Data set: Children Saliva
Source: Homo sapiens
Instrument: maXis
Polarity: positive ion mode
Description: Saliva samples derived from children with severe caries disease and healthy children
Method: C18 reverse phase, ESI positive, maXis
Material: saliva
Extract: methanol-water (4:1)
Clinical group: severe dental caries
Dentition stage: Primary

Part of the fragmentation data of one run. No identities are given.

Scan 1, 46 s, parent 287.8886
282.8904:100 264.8756:77 156.8705:52 246.8806:42 171.8555:36 172.8651:30 251.1965:29 202.8795:28 219.8806:28 239.1078:27

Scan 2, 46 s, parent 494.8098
489.8086:100 381.8017:32 477.8208:26 409.7828:25 454.7887:24 460.1910:22 489.7542:21 172.8670:18 364.7935:18 425.7389:17

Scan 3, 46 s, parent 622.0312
622.0300:100 540.0139:10 269.9440:10 455.9764:8 411.9765:7 246.8821:7 282.8741:7 267.9406:6 186.9598:5 246.9159:5

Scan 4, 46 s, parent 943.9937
943.9896:100 125.0628:12 806.6107:9 835.5184:8 884.6874:6 685.7708:6 576.3326:6 290.9290:6 709.4250:4

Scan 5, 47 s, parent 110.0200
110.0188:100 87.0045:63 88.0035:17 90.0055:15 98.9644:14

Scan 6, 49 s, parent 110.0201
110.0202:100 87.0046:82 99.0111:71 81.9400:27 90.0058:22 100.0119:20 106.0132:19 95.9534:18 97.0094:16

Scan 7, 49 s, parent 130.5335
113.9643:100 90.0051:26 95.0467:25 111.0225:23

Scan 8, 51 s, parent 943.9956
943.9885:100 231.1013:17 187.9671:13 511.0520:12 873.5839:11 706.7827:11 772.4530:10 871.6420:10 879.5158:9 919.4113:8

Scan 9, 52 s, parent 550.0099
526.9945:100 527.4965:33 538.5117:30 115.9622:28 550.0046:27 453.9458:24 299.9325:18 454.9352:17 242.0459:17 143.9754:16

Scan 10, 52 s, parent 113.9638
113.9619:100 90.9481:31 97.0638:22

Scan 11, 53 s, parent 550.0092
526.9913:100 538.4982:94 527.4985:41 260.0382:15 321.9339:14 515.9529:14 211.9841:14 539.0005:14 481.5743:13 525.9865:13

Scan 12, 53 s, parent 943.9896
943.9970:100 470.8543:21 368.8656:14 385.1928:14 437.8490:11 510.6979:11 490.8557:9 671.0499:8 732.5074:8 922.0123:7

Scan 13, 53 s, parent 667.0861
622.0264:100 623.0345:30 574.5532:10 227.9299:8 641.7706:7 272.9309:7 456.0049:6 375.3213:6 204.0870:6 353.9470:5

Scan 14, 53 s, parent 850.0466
808.0074:100 850.0507:38 808.9923:31 564.9764:13 227.1068:12 543.9552:11 583.9734:11 250.9118:11 297.9213:10 357.9428:10

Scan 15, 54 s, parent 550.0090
526.9931:100 527.5073:39 115.9600:36 168.9449:21 525.9926:20 113.9654:20 451.9808:19 506.9909:18 147.0754:18 431.9405:17

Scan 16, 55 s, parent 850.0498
807.9994:100 850.0554:54 370.8325:19 693.9773:17 563.9625:15 566.0071:15 317.9320:15 635.9803:13 417.9466:13 810.0099:13

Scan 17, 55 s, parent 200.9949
158.9596:100 159.9704:68 135.9437:50 182.9873:35 140.8962:27 177.9861:25 96.9587:24 128.9449:20 142.9908:19 114.9680:19

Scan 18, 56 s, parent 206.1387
206.1367:100 186.9565:43 187.9552:18 175.9727:13 174.9828:12 163.9456:8 182.9844:8 188.1290:5 202.0159:3 119.8829:2

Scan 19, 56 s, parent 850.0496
808.0022:100 850.0474:41 809.0034:25 675.9839:13 495.0561:12 655.9614:10 563.9765:9 584.9827:9 328.9721:8 583.9793:8

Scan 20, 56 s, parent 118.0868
118.0868:100 116.9751:19

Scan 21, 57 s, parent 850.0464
808.0075:100 850.0374:41 808.9989:28 675.9977:12 229.9186:9 291.9416:8 443.0136:7 482.1821:7 685.0055:7 771.8159:7

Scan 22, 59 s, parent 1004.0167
943.9982:100 945.0097:46 792.0626:17 946.0206:13 922.0085:12 949.4062:9 721.6068:8 956.8107:7 946.2828:7 983.9340:6

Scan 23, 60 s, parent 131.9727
113.9638:100 131.9734:54 113.0634:17 112.0193:11 90.9509:8 86.0931:8 89.9408:8 114.9670:5 114.1512:2

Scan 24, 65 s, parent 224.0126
159.9704:100 141.9579:70 97.9692:31 137.9673:22 195.0860:20 189.0419:20 200.9776:18 182.9785:18 105.0748:17 180.9996:16

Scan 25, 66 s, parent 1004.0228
943.9883:100 944.0657:29 944.9963:28 957.9941:24 779.5914:15 945.9733:13 769.2234:11 946.0308:10 750.8774:10 918.6472:9

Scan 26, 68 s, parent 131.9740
113.9632:100

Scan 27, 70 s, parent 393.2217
309.1439:100 329.1706:90 347.1878:76 311.1643:60 312.1679:56 386.2405:54 370.1992:53 307.1477:49 345.1643:49 344.9335:43

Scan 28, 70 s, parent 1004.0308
943.9883:100 944.9846:18 546.8260:16 946.0432:13 942.8378:13 456.9467:13 750.1310:10 935.3647:8 1001.1083:8 942.3221:8

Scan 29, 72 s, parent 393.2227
329.1758:100 177.0888:69 370.2130:61 347.1835:55 274.3402:49 310.8462:46 311.1724:40 329.2843:39 303.1102:39 307.1340:38

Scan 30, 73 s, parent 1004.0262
943.9997:100 945.0088:24 944.1072:16 473.7645:13 980.9991:13 650.7808:12 576.6870:11 814.8772:11 220.9962:10 741.1153:8

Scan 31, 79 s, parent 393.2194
329.1751:100 311.1674:86 352.1960:80 283.1496:68 347.1830:51 111.0775:42 369.1598:35 246.8524:34 359.2156:34 266.9799:32

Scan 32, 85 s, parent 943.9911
943.9951:100 921.9909:11 728.0481:8 747.9069:8 342.9113:7 642.6425:7 602.0046:6 746.9814:4 721.5435:3

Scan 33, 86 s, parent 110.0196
99.0114:100 110.0190:96 90.0066:28 87.0051:27

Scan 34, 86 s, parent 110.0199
110.0183:100 99.0119:73 87.0046:60 77.9991:26 92.9392:6

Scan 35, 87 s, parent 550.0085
526.9968:100 115.9608:35 538.9971:33 537.5044:28 133.9690:26 518.4824:22 550.0004:19 226.9166:19 237.9672:17 519.4918:17

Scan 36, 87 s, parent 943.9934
747.2219:100 393.0194:87 353.9423:59 481.8800:42 743.6016:22

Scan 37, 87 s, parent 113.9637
113.9642:100 114.0912:50 113.0748:17 113.0222:15 114.1181:5

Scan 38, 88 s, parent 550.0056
526.9945:100 115.9586:92 538.4948:59 527.4964:52 539.4924:37 441.5224:31 133.9718:30 229.9255:25 510.4757:25 518.9992:24

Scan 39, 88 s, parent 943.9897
943.9946:100 511.1194:12 526.8295:11 563.9620:11 355.7846:10 592.0366:9 689.0452:7 850.6133:6 875.6334:6 921.9976:5

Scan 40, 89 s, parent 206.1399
206.1366:100 188.0251:23 145.9556:16 187.9807:16 188.1330:16 181.0011:16 186.9544:15 74.9513:13 97.9654:11 145.9247:11

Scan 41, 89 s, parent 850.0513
808.0021:100 850.0536:60 808.9876:16 557.6765:11 391.9293:11 441.9997:10 543.9528:10 328.9715:9 736.1988:9 343.2239:8

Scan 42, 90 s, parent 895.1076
808.0128:100 642.6978:52 675.9811:40 523.9199:39 850.0463:34 308.8739:33 328.9760:32 337.9507:27 824.5035:23 771.0435:22

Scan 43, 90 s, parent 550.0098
526.9941:100 115.9598:35 515.5092:23 527.9887:20 233.0111:19 537.4995:17 321.9242:17 489.2947:16 538.5129:16 538.0105:16

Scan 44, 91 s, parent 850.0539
808.0040:100 850.0511:43 543.9576:20 675.9849:19 809.0133:12 807.9056:11 471.9851:11 245.9409:10 676.9985:10 216.9523:9

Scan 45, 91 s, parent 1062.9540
1039.9388:100 977.9818:33 1062.9613:32 977.9415:24 978.9247:22 1040.9620:21 181.0216:20 1041.9486:17 584.9385:16 791.0028:16

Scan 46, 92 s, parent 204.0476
187.0264:100 204.0512:92 186.9649:44 104.0595:42 95.0868:34 158.9917:34 154.9868:33 163.9362:33 179.9526:29 163.9639:27

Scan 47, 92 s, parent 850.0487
808.0017:100 850.0518:21 675.9816:15 809.0067:14 321.9242:9 754.3013:8 781.7933:8 443.7943:8 522.9828:8 392.9362:8

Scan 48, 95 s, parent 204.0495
204.0475:100 186.9566:51 128.9493:41 76.0746:40 187.0208:28 145.9855:24 142.9660:18 97.0968:18 161.9417:17 125.0250:15

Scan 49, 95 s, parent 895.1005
807.9981:100 850.0663:53 852.0944:23 297.9249:20 851.0654:18 780.0312:16 806.3290:16 675.9858:15 808.9825:15 813.3722:15

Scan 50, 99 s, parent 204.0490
187.0238:100 204.0496:64 163.9387:30 186.9557:21 174.1161:17 183.9694:16 129.0026:14 103.0453:13 126.9542:13 188.0248:13

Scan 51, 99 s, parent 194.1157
194.1171:100 152.9555:25 169.9596:21 124.9656:21 150.0565:20 172.9616:14 190.8895:11

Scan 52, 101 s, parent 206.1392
206.1407:100 186.9558:17 188.0230:10 188.1255:10 165.9352:8 76.0771:6 163.9384:6 145.9295:6 181.9500:6 103.0555:5

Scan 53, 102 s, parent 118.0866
118.0864:100 118.1100:12 117.9723:10

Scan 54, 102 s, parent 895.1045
808.0002:100 850.0492:46 809.0063:31 539.6348:29 449.9514:26 259.9764:21 530.9034:20 211.9257:20 431.9560:20 493.6994:18

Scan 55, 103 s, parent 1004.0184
943.9775:100 781.5241:17 791.6284:14 945.0013:12 771.1543:12 944.1035:11 902.4395:9 934.4706:9 871.7032:9 510.5750:9

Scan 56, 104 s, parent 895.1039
808.0034:100 850.0507:48 850.0913:30 806.6750:21 713.6505:19 116.9758:19 821.6652:18 488.1852:16 813.8937:16 808.1194:15

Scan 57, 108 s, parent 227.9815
186.9517:100 159.9675:52 113.9629:31 106.0296:29 149.9460:26 182.9883:25 114.9693:23 141.9607:23 204.9680:22 145.9295:22

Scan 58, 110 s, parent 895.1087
808.0015:100 808.0528:52 809.0245:42 296.0143:30 411.9284:30 850.0384:28 850.1155:27 655.9839:26 523.9536:22 788.0693:21

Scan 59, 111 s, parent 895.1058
808.0080:100 850.0576:54 245.9365:30 808.9482:29 808.9984:29 851.0383:23 622.0222:22 634.6472:21 327.6941:21 521.9852:20

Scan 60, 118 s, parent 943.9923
943.9849:100 864.2703:14 660.7483:11 141.0659:10 869.0576:10 544.3542:10 798.7665:9 550.8384:9 392.8341:7 829.0502:6

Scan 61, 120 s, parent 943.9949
944.0024:100 937.4152:26 808.0443:21 701.8434:16 736.5760:14 373.9234:14 503.1327:14 363.7569:13 589.7336:11 371.0948:11

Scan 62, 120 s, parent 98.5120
89.5073:100 98.5120:66 83.0006:27 89.6737:7

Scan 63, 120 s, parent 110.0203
110.0209:100 87.0033:69 99.0119:56 77.9987:21 88.0079:18 90.0125:15 98.0142:14 86.0056:11 100.8758:8 99.9453:5

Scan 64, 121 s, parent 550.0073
526.9960:100 115.9600:29 538.4929:23 517.9887:22 539.0064:16 518.0389:14 528.0244:13 133.9715:12 218.8493:12 537.5113:12

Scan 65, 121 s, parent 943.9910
943.9919:100 754.0320:19 768.6187:13 406.8137:13 650.0114:13 895.7029:13 342.3018:11 379.7786:10 531.7863:8 703.5451:8

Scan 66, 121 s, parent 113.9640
113.9629:100 100.9469:15 90.9478:9

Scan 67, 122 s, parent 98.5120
98.5142:100 89.5081:70 77.9971:41

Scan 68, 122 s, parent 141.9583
113.9636:100 97.9698:61 141.9583:57 98.9697:12 116.0036:12 97.0619:9

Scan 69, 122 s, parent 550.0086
526.9938:100 115.9592:65 527.9910:43 538.5004:42 527.4971:33 433.9455:26 517.9961:23 493.9916:22 341.9353:20 278.0640:20

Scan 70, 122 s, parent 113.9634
113.9641:100 101.1223:3

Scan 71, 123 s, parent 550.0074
526.9956:100 538.5021:69 115.9611:33 525.9960:27 527.5003:23 133.9700:16 509.4964:12 538.9951:12 539.4932:11 248.9248:10

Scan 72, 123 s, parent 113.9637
113.9660:100 90.9469:12 101.2442:9

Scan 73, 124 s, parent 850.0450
808.0018:100 809.0063:36 850.0349:23 563.9730:18 696.4373:17 326.2725:13 545.0673:13 299.9318:12 651.8198:11 808.1192:9

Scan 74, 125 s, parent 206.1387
206.1366:100 186.9525:38 97.9666:14 197.0012:13 102.0561:11

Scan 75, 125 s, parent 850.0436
808.0019:100 850.0436:31 809.0030:23 256.9655:15 339.9377:13 226.1105:10 556.3458:10 543.9594:10 675.9656:9 451.9514:9

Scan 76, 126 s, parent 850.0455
807.9998:100 850.0498:32 675.9677:25 299.9299:14 809.0104:13 281.8330:12 713.3207:11 447.1307:11 791.0582:11 601.9819:10

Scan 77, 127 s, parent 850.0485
808.0076:100 850.0519:33 809.0082:16 515.5402:15 235.9737:15 743.3100:13 810.0059:13 331.0185:12 703.8195:11 675.9788:11

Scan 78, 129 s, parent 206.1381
206.1406:100 186.9542:13 141.9563:10 183.9476:9 165.9464:8 176.9773:8 102.0890:8 89.9403:8 187.1154:8 159.9675:7

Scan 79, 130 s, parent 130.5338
113.9632:100 110.0203:35 119.0150:29 111.0193:25 111.9694:24 99.0133:16 100.0859:9 113.0613:8 109.9187:4

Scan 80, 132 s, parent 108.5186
97.5143:100 89.5054:95 98.5101:71 87.0025:22 98.0124:15 81.9332:12 99.5913:4 100.8414:4

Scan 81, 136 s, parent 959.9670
959.9694:100 886.8600:31 840.4576:30 210.9821:29 791.9131:26 424.9223:23 958.0305:23 454.9564:23 373.8752:22 498.6024:21

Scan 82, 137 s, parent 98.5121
90.9477:100 88.1074:36

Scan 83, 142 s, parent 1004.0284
943.9932:100 944.9895:22 625.9046:21 922.0029:16 966.2941:16 981.0681:14 922.0389:14 738.8951:12 944.1582:12 536.8629:11

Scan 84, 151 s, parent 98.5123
77.9967:100 87.0039:96 89.0113:84 88.0031:77

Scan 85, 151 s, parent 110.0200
110.0188:100 99.0109:79 97.0111:30 82.9947:29 87.0056:26 106.9623:25 90.9466:25 86.0059:12

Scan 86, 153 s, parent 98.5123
87.0027:100 90.0058:29 77.9985:17 90.9630:17

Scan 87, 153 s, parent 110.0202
110.0200:100 87.0045:48 99.0143:31 77.9986:16 86.0054:15 89.0055:9 104.9924:9 108.0090:8 102.0271:7 100.9414:7

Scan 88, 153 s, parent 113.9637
113.9641:100 114.0902:15 113.0608:8

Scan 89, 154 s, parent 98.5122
87.0024:100 82.9999:72 83.9527:49

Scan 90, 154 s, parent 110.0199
110.0189:100 87.0043:47 77.9988:30 96.0138:10 99.0154:9 108.0150:5 90.0063:4 90.9475:4 100.1137:3 99.8593:1

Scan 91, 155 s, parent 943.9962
943.9969:100 828.9074:23 83.0211:23 239.0110:20 261.9537:18 309.1354:18 298.8418:18 732.1784:16 719.4749:15 512.9086:14

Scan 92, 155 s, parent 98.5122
87.0031:100 77.9967:45 86.0067:35

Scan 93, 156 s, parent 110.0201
110.0204:100 99.0151:89 96.0109:74 87.0020:46 77.9984:41 98.0146:18 81.9392:17 82.9374:11 99.9515:11 99.0687:4

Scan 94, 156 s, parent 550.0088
526.9891:100 538.4994:22 527.4827:15 470.9880:11 539.5131:10 115.9593:9 526.0029:9 249.8973:8 527.9950:8 95.0124:8

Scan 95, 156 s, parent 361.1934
163.0718:100 195.0997:30 329.1664:29 268.1354:28 207.0997:28 267.1281:27 177.0929:22 239.1301:21 285.1418:21 343.1772:20

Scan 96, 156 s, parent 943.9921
943.9982:100 612.1586:17 404.8525:12 857.7011:11 921.9877:9 812.2905:9 584.1900:8 593.8078:8 493.8893:8 620.2755:8

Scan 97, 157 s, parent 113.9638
113.9638:100 90.9572:17

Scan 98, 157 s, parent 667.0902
622.0298:100 540.0013:14 623.0350:12 329.9560:7 269.9361:7 622.0869:7 413.9822:6 99.0783:6 296.2436:6 344.1926:6

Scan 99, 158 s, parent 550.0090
526.9895:100 115.9596:43 538.5023:29 527.5005:22 539.0042:21 525.9827:18 539.4958:13 229.9220:11 133.9700:10 238.9531:10

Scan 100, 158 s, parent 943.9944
943.9910:100 597.7197:36 531.0027:35 141.0682:28 689.9303:20 265.0483:18 750.7986:18 453.7329:16 870.4518:15 495.8999:13

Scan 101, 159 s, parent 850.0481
808.0017:100 850.0491:57 808.9960:28 655.9896:22 676.0016:17 676.0591:13 523.9385:11 682.7588:11 339.9394:11 548.4689:10

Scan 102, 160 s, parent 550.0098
526.9950:100 527.4907:53 538.4963:27 115.9597:18 527.9856:12 166.9413:10 247.0066:8 133.9685:8 113.9642:8 408.2561:8

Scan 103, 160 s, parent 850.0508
807.9976:100 850.0428:29 675.9864:26 655.9672:18 808.9935:17 581.9786:13 563.9577:11 309.9772:10 551.1920:10 228.9099:10

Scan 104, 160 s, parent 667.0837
622.0297:100 623.0339:19 413.9819:17 477.9923:14 622.1190:13 551.2042:11 248.9190:10 267.9550:10 352.9362:10 290.9317:10

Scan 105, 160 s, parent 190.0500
172.0407:100 190.0472:65 131.9630:40 167.9645:33 155.0672:29 149.9380:27 144.0428:26 144.9366:22 174.9494:19 173.0416:10

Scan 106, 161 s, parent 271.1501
165.0873:100 195.0964:68 226.0182:26 230.9974:21 262.0946:20 247.0374:18 176.9720:18 97.0648:16 229.2150:15 260.0710:14

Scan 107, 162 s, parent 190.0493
172.0374:100 190.0476:59 167.9730:30 165.9544:29 144.9767:26 172.9895:26 148.9281:25 168.9423:20 137.9635:19 120.9486:17

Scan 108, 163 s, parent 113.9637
113.9645:100 114.0917:18 113.0717:10 114.0682:5

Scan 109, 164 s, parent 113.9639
113.9632:100 90.9465:18 86.0578:8

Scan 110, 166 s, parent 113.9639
113.9632:100 90.9456:17 86.0589:7

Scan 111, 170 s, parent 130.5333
113.9652:100 87.0018:96 99.0132:40 98.0127:38 111.0198:33 110.0177:30 124.9620:22 114.8883:12

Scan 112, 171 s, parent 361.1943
299.1528:100 172.0436:53 285.1277:42 177.0972:39 195.0998:35 225.1077:34 260.8372:32 326.9884:30 267.1345:29 329.1568:27

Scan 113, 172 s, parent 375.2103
163.0725:100 267.1296:77 343.1839:62 177.0907:46 207.0984:39 195.0963:33 285.1410:26 239.1249:24 283.1487:23 165.0906:21

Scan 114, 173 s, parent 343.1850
267.1326:100 163.0724:80 177.0867:79 207.0943:54 195.0975:50 283.1467:42 239.1262:31 144.0565:24 165.0882:23 282.1339:22

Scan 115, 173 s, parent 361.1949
163.0727:100 267.1303:65 165.0860:54 164.0764:52 329.1614:25 302.8370:25 292.9053:22 314.1500:22 206.0484:21 318.0768:21

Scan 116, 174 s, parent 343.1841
163.0748:100 207.0960:60 267.1349:46 165.0836:42 195.1018:37 283.1462:28 239.1303:28 271.1463:25 177.0871:23 282.1270:20

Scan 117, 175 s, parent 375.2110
267.1305:100 163.0728:73 343.1822:72 195.0981:53 177.0877:53 207.0965:45 361.1945:40 311.1589:32 314.1564:31 283.1518:30

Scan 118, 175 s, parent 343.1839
163.0726:100 267.1306:65 165.0880:36 177.0907:35 239.1241:29 207.0951:28 195.0983:27 237.1186:25 164.0750:24 268.1302:23
